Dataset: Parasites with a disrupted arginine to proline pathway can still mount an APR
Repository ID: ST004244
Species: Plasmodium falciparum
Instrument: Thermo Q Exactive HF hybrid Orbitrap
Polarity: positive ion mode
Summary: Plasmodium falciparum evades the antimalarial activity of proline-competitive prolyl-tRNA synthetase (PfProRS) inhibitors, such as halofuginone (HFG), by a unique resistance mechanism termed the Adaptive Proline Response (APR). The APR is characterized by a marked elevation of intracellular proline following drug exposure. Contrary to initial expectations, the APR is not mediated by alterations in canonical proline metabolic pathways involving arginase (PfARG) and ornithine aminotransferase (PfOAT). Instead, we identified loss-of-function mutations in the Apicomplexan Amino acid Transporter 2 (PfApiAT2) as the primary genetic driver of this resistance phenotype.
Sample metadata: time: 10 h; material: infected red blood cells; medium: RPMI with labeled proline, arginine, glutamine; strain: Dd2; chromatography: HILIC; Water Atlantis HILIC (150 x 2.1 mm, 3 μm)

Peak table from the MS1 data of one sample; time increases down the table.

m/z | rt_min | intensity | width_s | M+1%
118.065 | 2.83 | 4.7e5 | 2 | -
193.143 | 2.84 | 5.8e5 | 4 | -
186.222 | 2.85 | 3.8e6 | 3 | -
250.987 | 2.85 | 2.0e6 | 3 | -
179.128 | 2.86 | 6.0e5 | 11 | -
102.128 | 2.86 | 6.8e5 | 2 | -
250.987 | 2.88 | 2.3e6 | 2 | -
199.188 | 2.88 | 7.5e5 | 3 | -
158.027 | 2.89 | 1.3e6 | 2 | -
193.143 | 2.89 | 6.9e5 | 4 | -
186.221 | 2.90 | 3.7e6 | 1 | -
100.075 | 2.90 | 3.7e6 | 2 | -
118.065 | 2.90 | 6.5e5 | 4 | -
197.173 | 2.90 | 4.2e5 | 1 | -
377.044 | 2.92 | 4.4e5 | 20 | 23
186.221 | 2.92 | 4.2e6 | 2 | 13
120.045 | 2.92 | 1.1e6 | 3 | -
199.188 | 2.92 | 7.4e5 | 2 | 7
193.143 | 2.93 | 6.5e5 | 1 | -
100.075 | 2.94 | 3.9e6 | 4 | -
199.188 | 2.94 | 7.1e5 | 3 | -
113.034 | 2.94 | 4.2e5 | 10 | -
186.221 | 2.96 | 4.2e6 | 3 | 13
196.169 | 2.96 | 4.0e6 | 3 | -
250.987 | 2.97 | 3.2e6 | 7 | -
265.003 | 2.97 | 9.8e5 | 9 | -
118.065 | 2.97 | 5.4e5 | 1 | -
309.226 | 2.97 | 4.7e5 | 16 | 19
100.075 | 2.98 | 3.7e6 | 4 | -
118.065 | 2.98 | 6.4e5 | 2 | -
120.045 | 2.99 | 1.5e6 | 4 | -
196.169 | 2.99 | 4.0e6 | 4 | -
74.060 | 2.99 | 6.6e5 | 2 | -
102.128 | 3.00 | 6.1e5 | 3 | -
141.000 | 3.03 | 5.2e5 | 20 | -
74.060 | 3.04 | 8.5e5 | 3 | 4
127.050 | 3.04 | 9.9e5 | 1 | -
118.065 | 3.04 | 5.8e5 | 5 | -
102.128 | 3.05 | 6.4e5 | 4 | -
74.096 | 3.05 | 4.3e5 | 9 | -
100.075 | 3.05 | 3.9e6 | 7 | -
74.060 | 3.05 | 8.6e5 | 3 | -
196.169 | 3.06 | 4.2e6 | 7 | -
195.088 | 3.06 | 1.3e6 | 29 | -
120.045 | 3.07 | 2.2e6 | 5 | -
165.112 | 3.07 | 5.9e5 | 6 | -
197.173 | 3.07 | 5.5e5 | 5 | -
158.027 | 3.08 | 1.1e6 | 2 | -
74.060 | 3.09 | 8.1e5 | 4 | -
113.034 | 3.09 | 6.1e5 | 2 | -
250.987 | 3.11 | 3.5e6 | 6 | -
265.003 | 3.11 | 1.3e6 | 11 | -
127.050 | 3.11 | 1.1e6 | 3 | 7
165.112 | 3.11 | 7.5e5 | 2 | -
338.049 | 3.11 | 7.0e5 | 25 | -
102.128 | 3.11 | 6.3e5 | 2 | -
153.077 | 3.11 | 4.3e5 | 12 | 9
630.191 | 3.11 | 4.3e5 | 10 | 44
336.052 | 3.11 | 3.9e5 | 24 | -
245.982 | 3.11 | 3.9e5 | 13 | -
120.045 | 3.11 | 2.7e6 | 4 | 9
100.075 | 3.12 | 3.8e6 | 2 | -
250.987 | 3.12 | 3.2e6 | 1 | -
127.050 | 3.12 | 8.5e5 | 2 | -
74.096 | 3.12 | 4.2e5 | 7 | -
165.112 | 3.14 | 6.1e5 | 2 | -
158.027 | 3.15 | 1.1e6 | 3 | -
118.065 | 3.15 | 6.2e5 | 3 | -
187.225 | 3.15 | 6.4e5 | 8 | -
163.133 | 3.15 | 4.1e5 | 37 | -
120.045 | 3.16 | 2.3e6 | 3 | -
192.051 | 3.16 | 2.2e6 | 7 | 8
195.088 | 3.16 | 1.2e6 | 4 | -
113.034 | 3.16 | 1.1e6 | 4 | -
127.050 | 3.16 | 7.6e5 | 2 | -
165.112 | 3.16 | 6.2e5 | 6 | -
347.123 | 3.16 | 6.0e5 | 8 | 19
340.046 | 3.16 | 5.5e5 | 25 | -
713.065 | 3.16 | 4.0e5 | 26 | 13
141.000 | 3.18 | 5.6e5 | 3 | -
199.188 | 3.18 | 6.7e5 | 3 | 6
100.075 | 3.20 | 3.6e6 | 4 | -
197.173 | 3.20 | 5.4e5 | 13 | -
674.133 | 3.21 | 4.5e5 | 5 | 49
186.221 | 3.22 | 4.3e6 | 1 | -
196.169 | 3.22 | 3.9e6 | 2 | -
199.188 | 3.22 | 6.9e5 | 3 | 7
697.209 | 3.22 | 5.3e5 | 6 | -
195.088 | 3.23 | 9.1e5 | 2 | -
158.027 | 3.23 | 1.2e6 | 3 | -
74.353 | 3.23 | 7.0e5 | 1 | -
118.065 | 3.24 | 6.4e5 | 13 | -
141.000 | 3.24 | 4.6e5 | 3 | 11
632.170 | 3.24 | 7.9e5 | 24 | -
74.463 | 3.25 | 4.4e5 | 1 | -
74.352 | 3.26 | 6.7e5 | 2 | -
186.221 | 3.28 | 3.3e6 | 2 | -
141.000 | 3.28 | 4.9e5 | 3 | -
186.221 | 3.30 | 3.2e6 | 2 | -
196.169 | 3.30 | 3.3e6 | 2 | -
